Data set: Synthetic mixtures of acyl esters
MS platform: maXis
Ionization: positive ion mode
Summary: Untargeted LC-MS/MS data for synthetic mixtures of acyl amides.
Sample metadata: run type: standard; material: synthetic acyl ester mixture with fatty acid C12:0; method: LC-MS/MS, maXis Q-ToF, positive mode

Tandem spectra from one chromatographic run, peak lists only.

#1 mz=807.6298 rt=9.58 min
strong (>30%): 807.6312
weak (<5%): 807.4893

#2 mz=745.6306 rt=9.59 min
strong (>30%): 745.6334
medium (5-30%): 547.4692
weak (<5%): 548.4719 387.2010

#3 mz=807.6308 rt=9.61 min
strong (>30%): 807.6305
weak (<5%): 607.4460

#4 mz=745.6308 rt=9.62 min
strong (>30%): 745.6310
medium (5-30%): 548.4751 547.4686 237.1093
weak (<5%): 221.1173

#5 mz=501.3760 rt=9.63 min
strong (>30%): 501.3757
medium (5-30%): 181.0868
weak (<5%): 255.1203 223.0926 221.1151

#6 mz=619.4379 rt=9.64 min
strong (>30%): 619.4399
medium (5-30%): 540.0004 477.9842
weak (<5%): 455.9861 422.4337 313.1620 217.1021

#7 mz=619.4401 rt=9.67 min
strong (>30%): 619.4385
medium (5-30%): 540.0009
weak (<5%): 558.0170 422.4395 338.3535

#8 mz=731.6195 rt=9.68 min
strong (>30%): 731.6157
medium (5-30%): 729.6078 237.1117
weak (<5%): 383.1659 195.1001

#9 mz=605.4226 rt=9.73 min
strong (>30%): 605.4213
medium (5-30%): 603.4099 603.3379
weak (<5%): 237.1062

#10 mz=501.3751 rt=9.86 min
strong (>30%): 501.3779
weak (<5%): 499.3255 235.1337

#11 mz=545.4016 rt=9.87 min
strong (>30%): 545.4038
medium (5-30%): 543.4373 543.3702

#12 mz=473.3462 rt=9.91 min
strong (>30%): 473.3445
medium (5-30%): 471.3192
weak (<5%): 193.0823

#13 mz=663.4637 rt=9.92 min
strong (>30%): 663.4651
medium (5-30%): 661.5478 181.0828
weak (<5%): 295.1512

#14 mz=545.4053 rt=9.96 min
strong (>30%): 545.4019
medium (5-30%): 543.3940
weak (<5%): 181.0837

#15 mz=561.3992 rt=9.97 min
strong (>30%): 561.3965
medium (5-30%): 559.3809 181.0828
weak (<5%): 559.2968

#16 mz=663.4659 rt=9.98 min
strong (>30%): 663.4657 661.5713
medium (5-30%): 495.2668 255.1223
weak (<5%): 661.4916

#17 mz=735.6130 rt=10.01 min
strong (>30%): 735.6129 535.4365
medium (5-30%): 733.6062 732.6230 536.4387
weak (<5%): 537.4390 253.1037

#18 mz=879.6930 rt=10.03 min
strong (>30%): 879.6912
medium (5-30%): 680.5158 679.5101
weak (<5%): 681.5193

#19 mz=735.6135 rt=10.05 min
strong (>30%): 735.6131
medium (5-30%): 733.6026 732.6254 536.4352 535.4341
weak (<5%): 307.1522 254.2442

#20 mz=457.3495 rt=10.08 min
strong (>30%): 457.3493
weak (<5%): 455.3334 267.1166 209.0799

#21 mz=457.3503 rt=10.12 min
strong (>30%): 457.3493
medium (5-30%): 197.0758 195.1050

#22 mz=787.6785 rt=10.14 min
strong (>30%): 787.6806
medium (5-30%): 785.6611 601.5215 491.4081 463.3774
weak (<5%): 785.4729 602.5267 599.4987 492.4151 464.3809 449.3620 427.2291 197.0783 181.0831

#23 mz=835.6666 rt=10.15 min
strong (>30%): 835.6647
medium (5-30%): 636.4887 635.4888
weak (<5%): 832.6882 637.4915 195.0965

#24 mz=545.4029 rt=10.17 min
strong (>30%): 545.4020
weak (<5%): 543.4066 209.0788

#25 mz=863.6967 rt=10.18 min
strong (>30%): 863.6957
medium (5-30%): 664.5206 663.5130
weak (<5%): 861.6855 861.6005 860.1503

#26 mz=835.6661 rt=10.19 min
strong (>30%): 835.6666
medium (5-30%): 636.4891 635.4883
weak (<5%): 833.6769 832.6508 637.4986 635.4200

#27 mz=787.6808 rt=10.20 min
strong (>30%): 787.6818
medium (5-30%): 785.6635 601.5192 491.4082 464.3818 463.3784
weak (<5%): 784.6722 603.5254 602.5264 492.4153 465.3806 449.3589 311.1440 305.2466

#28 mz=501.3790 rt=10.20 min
strong (>30%): 501.3757
medium (5-30%): 499.3522 197.0793

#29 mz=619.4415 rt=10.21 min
strong (>30%): 619.4396
medium (5-30%): 540.0074
weak (<5%): 617.5563 617.4818 617.4131 617.3509 333.9467 329.1523 197.0809

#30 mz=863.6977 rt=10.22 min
strong (>30%): 863.6950
medium (5-30%): 663.5190
weak (<5%): 861.6786 861.6301 665.5229 664.5228

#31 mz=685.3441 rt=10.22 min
strong (>30%): 489.3930
medium (5-30%): 685.3386 647.5221 490.3966 477.3925 435.3457 421.3287 393.2930 380.2830 379.2846 365.2653 295.1503 267.1193 237.1131

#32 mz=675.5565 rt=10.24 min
strong (>30%): 675.5555
medium (5-30%): 449.3636
weak (<5%): 450.3694 267.1931 249.1849 233.1200 153.0523

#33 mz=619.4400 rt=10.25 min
strong (>30%): 619.4435
medium (5-30%): 540.0110
weak (<5%): 617.4316 616.4528 420.4297 311.1470

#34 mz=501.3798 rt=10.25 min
strong (>30%): 501.3793
medium (5-30%): 181.0847
weak (<5%): 293.1699

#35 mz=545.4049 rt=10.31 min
strong (>30%): 545.4028
weak (<5%): 333.2048 197.0827 193.0914

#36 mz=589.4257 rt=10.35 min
strong (>30%): 589.4292
medium (5-30%): 587.4211
weak (<5%): 587.5084 329.1594 293.1663 197.0790

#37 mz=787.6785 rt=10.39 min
strong (>30%): 787.6777
medium (5-30%): 602.5156 601.5153 491.4065 463.3735
weak (<5%): 785.6557 603.5248 592.4564 591.4542 492.4119 465.3847 464.3806 449.3564 384.3235 305.2470 181.0856

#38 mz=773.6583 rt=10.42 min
strong (>30%): 773.6644
medium (5-30%): 771.6139 463.3777

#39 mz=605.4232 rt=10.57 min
strong (>30%): 605.4249 426.4311 408.4206
medium (5-30%): 603.4065 427.4347 409.4252
weak (<5%): 349.1588

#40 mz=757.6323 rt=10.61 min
strong (>30%): 757.6382
medium (5-30%): 559.4673 557.4586 503.4110
weak (<5%): 558.4669 504.4072 477.3922 307.1121 303.2299

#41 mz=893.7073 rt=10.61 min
strong (>30%): 893.7094
medium (5-30%): 890.5265 694.5342 693.5316
weak (<5%): 890.0142

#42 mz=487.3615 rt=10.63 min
strong (>30%): 487.3615
weak (<5%): 485.3802

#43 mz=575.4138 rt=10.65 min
strong (>30%): 575.4133
weak (<5%): 573.4065 197.0814

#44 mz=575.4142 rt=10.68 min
strong (>30%): 575.4116
medium (5-30%): 573.3940
weak (<5%): 361.2465

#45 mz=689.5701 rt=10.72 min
strong (>30%): 689.5686
weak (<5%): 450.3626 449.3625 267.1913

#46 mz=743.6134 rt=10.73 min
strong (>30%): 743.6143
medium (5-30%): 543.4421 421.3262
weak (<5%): 741.4307 545.4435 407.3091

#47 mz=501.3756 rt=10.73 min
strong (>30%): 501.3737
weak (<5%): 237.1119

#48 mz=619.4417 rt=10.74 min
strong (>30%): 619.4375 355.3686
medium (5-30%): 540.0001 356.3694 338.3410
weak (<5%): 617.4211 617.3249 558.0096 339.3361

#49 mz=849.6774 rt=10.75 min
strong (>30%): 849.6785
medium (5-30%): 650.5002 649.4949
weak (<5%): 848.1172 847.6964 847.4751 846.4570 651.5197

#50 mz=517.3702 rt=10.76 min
strong (>30%): 517.3713
medium (5-30%): 515.3518
weak (<5%): 515.4318 181.0884

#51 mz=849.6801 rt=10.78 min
strong (>30%): 849.6791
medium (5-30%): 650.5048 649.5037
weak (<5%): 848.1247 845.9727 651.5101

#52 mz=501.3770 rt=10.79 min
strong (>30%): 501.3763
medium (5-30%): 499.2725
weak (<5%): 195.1014

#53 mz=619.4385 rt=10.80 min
strong (>30%): 619.4412
medium (5-30%): 617.4148 540.0019 355.3687 338.3449
weak (<5%): 617.5596 356.3710 333.1619 329.1505

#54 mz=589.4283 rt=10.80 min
strong (>30%): 589.4263
weak (<5%): 587.3900 197.0768 195.0978 165.0886

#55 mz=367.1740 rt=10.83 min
strong (>30%): 365.1613 237.1042 197.0720

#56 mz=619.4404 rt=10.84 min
strong (>30%): 619.4396
medium (5-30%): 338.3465
weak (<5%): 617.3289 540.0010 477.9805 475.9940 355.3709 329.1615 197.0784

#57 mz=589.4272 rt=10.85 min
strong (>30%): 589.4313
medium (5-30%): 587.4294 255.1224
weak (<5%): 587.3193

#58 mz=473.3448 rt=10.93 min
strong (>30%): 473.3459
weak (<5%): 471.3475

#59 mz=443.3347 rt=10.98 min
strong (>30%): 443.3353
weak (<5%): 441.2408 251.1287 195.0978 181.0787 165.0522

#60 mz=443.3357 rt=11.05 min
strong (>30%): 443.3371
medium (5-30%): 441.2891 441.2428 293.1386 237.1087 235.1291 209.0773 197.0795 181.0847
weak (<5%): 441.2094 337.1559 313.1628 195.0952
